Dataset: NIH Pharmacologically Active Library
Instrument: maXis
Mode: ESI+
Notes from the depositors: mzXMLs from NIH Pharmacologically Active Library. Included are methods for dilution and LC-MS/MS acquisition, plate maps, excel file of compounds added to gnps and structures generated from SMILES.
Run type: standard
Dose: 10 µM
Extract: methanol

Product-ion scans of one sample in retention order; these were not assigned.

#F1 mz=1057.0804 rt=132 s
strong (>30%): 136.0742 944.0016 945.0065 946.0150
medium (5-30%): 114.0583 126.0218 431.9395 474.2029 519.0098 581.0904 592.3762 651.7076 663.5948 708.6898 726.0408 772.7055 948.8617 953.0352

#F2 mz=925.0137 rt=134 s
strong (>30%): 922.0109 923.0135
medium (5-30%): 565.9580 677.9780 789.9918

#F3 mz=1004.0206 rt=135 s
strong (>30%): 154.0913 624.2817 707.0753 750.6637 790.9894 944.0017
medium (5-30%): 483.2260 525.7654 545.9254 572.8015 621.7630 639.7221 657.9618 707.6682 778.5984 829.9730 902.0095 944.9915

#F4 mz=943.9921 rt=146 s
strong (>30%): 944.0021
medium (5-30%): 377.8566 386.3846 394.8535 473.3673 498.4958 571.9777 594.7721 640.5984 657.9421 677.9769 694.0847 803.6489 838.7344 840.6376 851.8408 902.7509 906.2646

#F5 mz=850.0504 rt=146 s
strong (>30%): 808.0005
medium (5-30%): 175.9918 182.9855 216.9418 235.9835 256.9574 263.9433 299.9200 309.9744 564.9478 565.7071 583.9761 675.9821 706.0067 768.9929 808.0867 809.0040 810.0202

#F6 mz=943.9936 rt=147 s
strong (>30%): 943.9975
medium (5-30%): 136.0724 221.9599 259.8079 260.7166 386.4707 451.9848 489.4763 495.9750 507.4767 624.0530 667.7703 677.9717 686.7789 729.6768 809.4482 810.9609 815.9733

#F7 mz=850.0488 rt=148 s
strong (>30%): 807.9914 809.0018
medium (5-30%): 175.9944 236.9690 249.8889 266.9232 389.9844 431.9565 459.9875 490.3971 523.9462 541.7761 543.8349 563.9503 563.9948 564.9717 675.9744 812.0438

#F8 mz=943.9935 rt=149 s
strong (>30%): 179.1531 943.9896
medium (5-30%): 352.9557 369.9250 442.4893 447.8517 467.9182 504.7095 508.0012 516.4697 536.8488 637.6950 677.9716 689.2950 751.0454 818.7726 899.5602 902.0140

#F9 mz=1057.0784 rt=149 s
strong (>30%): 136.0734 943.9881 944.9980
medium (5-30%): 53.9307 139.0861 175.9838 293.1783 310.3493 353.9473 515.4796 653.3198 713.9135 838.2617 861.2711 944.2026 969.0222 1030.9519 1039.9180

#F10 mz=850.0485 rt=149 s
strong (>30%): 807.9949
medium (5-30%): 174.0013 216.9506 245.9310 255.1547 328.9605 359.9561 379.0374 451.9466 551.9921 563.9650 583.9683 655.9607 675.9783 695.9630 760.1215 804.4276 808.9968

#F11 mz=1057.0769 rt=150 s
strong (>30%): 136.0742 943.9888
medium (5-30%): 132.9056 137.0751 301.2241 411.4487 545.9252 620.7111 663.7694 811.5160 871.0823 922.0120 940.5975 943.8049 944.1595 944.9883 945.9832 947.0116

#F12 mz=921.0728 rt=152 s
strong (>30%): 677.9748 789.9921
medium (5-30%): 250.9136 321.9279 341.9336 411.9415 413.9250 433.9452 453.9420 454.9360 523.9492 545.9565 565.9651 566.9445 675.9808 678.9702 769.9924 790.9866

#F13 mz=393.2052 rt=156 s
strong (>30%): 112.1115 113.1166 148.9540
medium (5-30%): 77.0424 90.0811 92.9101 146.9085 149.0240 150.0247 151.0356 158.1197 163.0325 198.0423 234.1038 235.0641 295.0693 307.1529 356.8890

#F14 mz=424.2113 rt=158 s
strong (>30%): 128.1399 197.9303 198.0432 199.0527 216.0525 232.0498 234.0646
medium (5-30%): 149.9589 152.0385 155.1605 164.9211 169.9999 188.0656 215.9667 217.0492 255.1325 295.1890 311.1247

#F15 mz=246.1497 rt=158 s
strong (>30%): 136.0422 136.0730 142.0689 188.0602
medium (5-30%): 91.0509 129.0856 133.0640 140.9112 147.0533 151.0771 151.9322 152.0389 153.0185 155.0812 164.9517 200.9377 206.0623

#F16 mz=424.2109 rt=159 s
strong (>30%): 131.0446 152.0368 162.9996 171.0604 188.0221 188.0567 198.0392 215.9259 216.0512 217.0504 218.9222 268.0170 323.2076
medium (5-30%): 109.0993 175.9047 186.0161 234.0653 308.1480

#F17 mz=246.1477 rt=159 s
strong (>30%): 96.0752 109.1055 132.9906 133.0710 134.0716 136.0446 136.0733 136.9072 154.0494 160.0804 170.0504 184.0020 194.9039 194.9539 199.0801
medium (5-30%): 135.8728 137.0796 142.0618

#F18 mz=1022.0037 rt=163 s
strong (>30%): 333.0386 498.7847 520.8301 526.5085 533.9890 564.0326 654.3174 866.8584 885.9306 891.0385 913.7454 943.9912 945.6895
medium (5-30%): 148.9905 461.7350 540.8915 901.6091 946.0040

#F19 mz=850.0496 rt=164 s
strong (>30%): 808.0002
medium (5-30%): 92.0027 132.9744 175.9924 222.9572 236.9554 247.9262 291.0148 334.2817 469.9479 543.9668 544.0388 576.0209 655.9887 662.5341 742.8044 809.0076 809.9868

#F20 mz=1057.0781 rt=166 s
strong (>30%): 943.9941 944.9860
medium (5-30%): 135.0018 136.0736 137.0632 205.0921 522.8987 592.0085 704.8859 787.6546 798.5845 864.9315 868.8929 928.3203 945.0590 945.9850 946.3627 991.9435

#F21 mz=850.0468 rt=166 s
strong (>30%): 543.9616 808.0031
medium (5-30%): 106.0954 125.9929 151.1286 174.9925 177.9829 194.0018 368.4298 451.9360 460.9868 472.4929 482.9679 511.9475 563.9805 586.9396 618.7740 675.9767

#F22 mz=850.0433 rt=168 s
strong (>30%): 808.0001
medium (5-30%): 175.9865 209.9518 212.9153 213.9766 230.9294 256.9702 413.3080 462.0045 471.9827 543.1018 543.9731 563.9551 584.9933 675.9888 696.7457 713.3713 808.9940

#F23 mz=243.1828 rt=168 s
strong (>30%): 102.0923 123.1186
medium (5-30%): 45.9008 55.9786 64.9279 95.0847 101.0282 101.9706 103.0929 124.1187 124.9873 128.1050 129.1128 142.0119 156.0891 184.1683 207.9379 217.1031

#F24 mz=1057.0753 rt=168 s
strong (>30%): 136.0073 136.0740 448.9264 943.9837 944.0986
medium (5-30%): 141.0884 167.1625 207.0664 252.0834 314.9312 472.5664 480.9056 536.6829 552.4598 618.3978 944.9875 945.0306 949.7148

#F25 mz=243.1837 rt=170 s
strong (>30%): 102.0921 123.1176 128.1061 129.1150 145.9932
medium (5-30%): 89.0264 91.0528 96.0459 103.0972 105.0708 122.0960 124.1255 125.9593 162.9106 186.9836 193.0964 198.0451 216.9242

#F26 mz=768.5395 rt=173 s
strong (>30%): 123.1186 184.1691 565.1865 768.5370
medium (5-30%): 132.9837 185.1782 233.1213 235.0977 285.0062 309.1724 327.2526 384.4388 386.2790 429.2055 431.1837 436.1486 513.1641 629.4042

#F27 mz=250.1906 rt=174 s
strong (>30%): 102.0907 116.1078 120.0639 123.1162 142.1233 145.0495 202.1115
medium (5-30%): 95.0848 116.0695 121.1150 122.0477 136.0770 145.1408 148.0663 202.1499 203.0791 222.1349 224.0523

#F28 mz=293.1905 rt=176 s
strong (>30%): 102.0922 123.1173 145.0487 202.1079
medium (5-30%): 52.0588 63.0208 64.0871 99.0499 101.0230 103.0972 124.1211 134.9418 143.0337 144.8580 146.0545 156.1016 175.9522 203.1111

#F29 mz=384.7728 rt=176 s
strong (>30%): 102.0910 123.1200 202.1079
medium (5-30%): 103.0932 128.1062 145.0474 158.9317 168.9480 170.9485 202.1386 228.1235 250.9977 272.1973 273.2162 303.1964 313.1996 324.2070 368.3803

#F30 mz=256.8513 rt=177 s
strong (>30%): 102.0923 123.1180 145.0489
medium (5-30%): 95.0842 101.0202 103.9335 107.0880 116.1081 124.1189 143.0932 162.0759 193.1380 202.1062 202.1340 203.1098 217.0621 228.1220 234.9482

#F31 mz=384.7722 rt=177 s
strong (>30%): 102.0901 123.1153 202.1058 203.1089 331.2251
medium (5-30%): 69.9748 95.0887 128.1095 145.0491 184.1721 188.0112 205.0694 324.2030 335.2070 339.1613 351.2343 362.2104 363.2262

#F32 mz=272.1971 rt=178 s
strong (>30%): 44.9068 94.9490 122.9619 123.1190 129.0405 135.0800 147.0805 158.0748 159.0823 165.1078 171.0799 181.0978 198.1028 202.1049 213.0577 213.1284 215.1432 252.8710

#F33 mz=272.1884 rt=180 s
strong (>30%): 102.0909 123.1173 137.9852 144.0602 145.0504 147.0816 148.0881 171.0817 198.1005 213.1251 215.1411 217.9427
medium (5-30%): 55.9369 116.1081 121.0318 159.0769 172.0822 216.1483

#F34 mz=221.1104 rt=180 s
strong (>30%): 122.0191 123.0239 162.1190 163.8111 173.1099 206.0796 217.0768 221.1131
medium (5-30%): 97.0784 104.0492 115.0575 124.0302 134.0209 149.0307 150.0353 153.0555 159.0747 187.1238

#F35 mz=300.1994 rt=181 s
strong (>30%): 99.0445 102.0918 123.1179 143.0947 145.0500 145.0724 159.0674 202.1096 216.1241 245.1496
medium (5-30%): 93.0597 101.0220 115.0405 120.0615 126.0537 160.0577 162.0793 227.1545

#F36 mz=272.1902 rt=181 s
strong (>30%): 93.0079 110.1286 116.1102 123.1186 145.0486 146.9592 147.0834 159.0797 159.1023 165.0795 171.0808 174.1150 183.0878 184.1166 213.1287 215.1436
medium (5-30%): 142.0807 169.0721

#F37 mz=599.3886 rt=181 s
strong (>30%): 216.1237 285.1695 298.1978 299.2051 302.1898 567.3648 599.3918
medium (5-30%): 88.0320 101.0182 159.0605 184.1685 185.1934 202.1062 217.1324 223.1326 271.1671 385.2679 467.3457

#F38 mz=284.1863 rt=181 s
strong (>30%): 89.8961 145.0522
medium (5-30%): 63.9437 101.0242 126.0554 141.8341 143.0979 146.0991 151.1115 171.1019 171.1931 181.1245 183.0690 184.1099 202.1052 224.0969 227.1312 272.9069

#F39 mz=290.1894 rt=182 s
strong (>30%): 102.0907 145.0472 202.1094
medium (5-30%): 44.9364 83.0168 95.0867 100.0483 101.0226 123.1173 124.1299 145.0766 165.8937 172.0953 203.1046 209.0789 217.9484 228.1318 230.1135

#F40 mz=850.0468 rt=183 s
strong (>30%): 808.0061
medium (5-30%): 173.9882 192.8835 202.1178 203.1160 236.9598 245.9342 309.2214 311.2020 365.4371 409.1912 485.2714 567.3604 675.9672 768.4714 769.4764 808.9919 826.7767

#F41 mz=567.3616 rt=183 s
strong (>30%): 202.1077 284.1833 485.2855 486.2834 567.3680
medium (5-30%): 155.0861 167.1729 168.1418 221.1275 225.9002 228.1269 229.1424 284.1931 320.9144 324.2143 328.2254 342.9507 545.9673

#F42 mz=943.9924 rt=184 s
strong (>30%): 303.9039 433.4886 480.4740 498.4930 548.2208 566.7305 826.8516 832.7281 908.7114 943.9845
medium (5-30%): 307.2090 444.9926 456.8770 519.9951 703.5502 730.8120 790.0086 924.0084

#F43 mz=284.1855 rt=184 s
strong (>30%): 145.0492 202.1088
medium (5-30%): 72.0545 78.0661 93.0810 95.1120 98.1010 99.0460 101.0223 102.0903 109.1430 114.0680 123.1163 143.0933 144.0496 162.0724 168.1084 227.1164

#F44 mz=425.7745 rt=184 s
strong (>30%): 123.1172 145.0498 202.1061 203.1108 245.1473 284.6840 285.1824
medium (5-30%): 112.8501 145.9525 184.1236 184.1425 197.1416 202.1726 227.1413 284.1768 305.6656 324.2189 362.8320

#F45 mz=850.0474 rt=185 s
strong (>30%): 485.2904 543.9669 808.0034
medium (5-30%): 60.0021 123.1231 162.0735 233.0759 283.9758 324.2127 431.9857 451.9809 563.9947 609.0548 675.9611 677.9877 718.0681 769.4874 809.0110

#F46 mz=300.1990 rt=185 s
strong (>30%): 99.0445 102.0913 123.1158 145.0522 159.0629 202.1075 203.1075 216.1264
medium (5-30%): 91.0547 91.9610 101.0262 110.0994 115.0384 146.0535 149.9005 153.9605 184.8778 298.3469

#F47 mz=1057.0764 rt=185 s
strong (>30%): 136.0745 943.9822 944.9892
medium (5-30%): 115.0832 243.9718 250.8810 393.3839 524.9947 611.7789 635.7468 658.8105 748.8167 757.1891 810.0206 928.4056 944.0809 945.9837 950.4699

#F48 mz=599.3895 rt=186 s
strong (>30%): 95.0576 102.0925 123.1143 128.1107 159.0647 160.0076 242.1318 250.8621 295.1652 298.1923 343.2273 369.1180 385.2803 416.2335
medium (5-30%): 216.1248 227.0384 413.9437 597.6104

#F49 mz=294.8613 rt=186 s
strong (>30%): 99.0434 123.1177 126.0551 143.0933 144.0621 145.0516 159.0657 169.0955 202.1093 203.1104 216.1240
medium (5-30%): 52.9776 95.0828 109.0743 158.0948 213.1187 217.1249 258.1744

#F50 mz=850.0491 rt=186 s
strong (>30%): 285.1945 675.9855 808.0051
medium (5-30%): 123.1165 145.0498 175.9919 185.9564 202.1060 228.9136 284.1971 346.1538 485.2812 583.9879 655.9705 695.0869 770.4813 808.0866 808.9937

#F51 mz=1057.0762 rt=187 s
strong (>30%): 136.0727 943.9882
medium (5-30%): 132.8988 137.9641 213.1128 218.0014 356.8929 364.9959 440.9668 444.8832 565.9391 632.7842 750.7620 790.0193 855.5801 873.0165 944.9974 1053.7051

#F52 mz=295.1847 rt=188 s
strong (>30%): 58.9766 99.0475 102.0924 106.0606 115.0381 123.1157 126.0577 143.0908 145.0505 159.0620 184.1672 202.1073 216.1194 222.0993 225.1209 238.1236 239.1216 266.1478

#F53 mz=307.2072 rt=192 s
strong (>30%): 115.0392 116.1094 123.1179 145.0482 159.0660 216.1218
medium (5-30%): 66.9220 73.8872 96.0849 99.0487 117.1189 142.1259 144.0662 184.0911 200.1401 202.1083 204.1214 230.9234

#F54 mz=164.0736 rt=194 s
strong (>30%): 66.0149 96.9785 101.1091 101.1302 124.9717 138.0388 150.1295

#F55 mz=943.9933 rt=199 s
strong (>30%): 272.1839 321.9275 327.2199 380.8101 381.8789 433.9315 442.5099 442.9874 502.1281 507.9740 512.8572 569.8468 582.3626 587.8171 657.9355 678.7280 882.0303 943.9897

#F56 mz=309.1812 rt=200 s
strong (>30%): 58.8971 99.0449 101.0241 102.0939 106.0441 115.0375 120.0586 121.0634 121.1102 122.0550 123.1166 145.0470 146.0773 159.0674 196.0557 202.1079 202.1356 216.1225

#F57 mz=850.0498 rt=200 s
strong (>30%): 807.9941
medium (5-30%): 48.9488 214.9674 235.9772 241.0704 254.9798 283.9888 319.9344 324.9377 392.7560 438.5040 638.4186 655.9933 675.9906 677.2562 695.9967 807.1389 808.9949

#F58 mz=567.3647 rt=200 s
strong (>30%): 123.1164 245.1430 285.1777 311.2018 567.3663
medium (5-30%): 86.0581 103.0931 110.0972 124.1232 170.9509 189.9865 228.1291 239.0906 242.9902 278.1164 284.1775 323.9268 403.2101

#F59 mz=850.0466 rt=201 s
strong (>30%): 807.9968
medium (5-30%): 210.9276 247.9325 248.8767 254.9798 299.0036 339.9348 431.9537 433.8445 451.9658 452.9583 582.8383 655.9703 666.6389 695.9760 807.8405 809.0140 850.0579

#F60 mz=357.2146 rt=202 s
strong (>30%): 99.0465 115.0389 123.1170 143.0933 159.0663 202.1077 216.1250
medium (5-30%): 51.0456 95.0866 102.0963 105.0320 124.1143 126.0570 137.0165 184.1326 217.1241 228.1180 258.9646
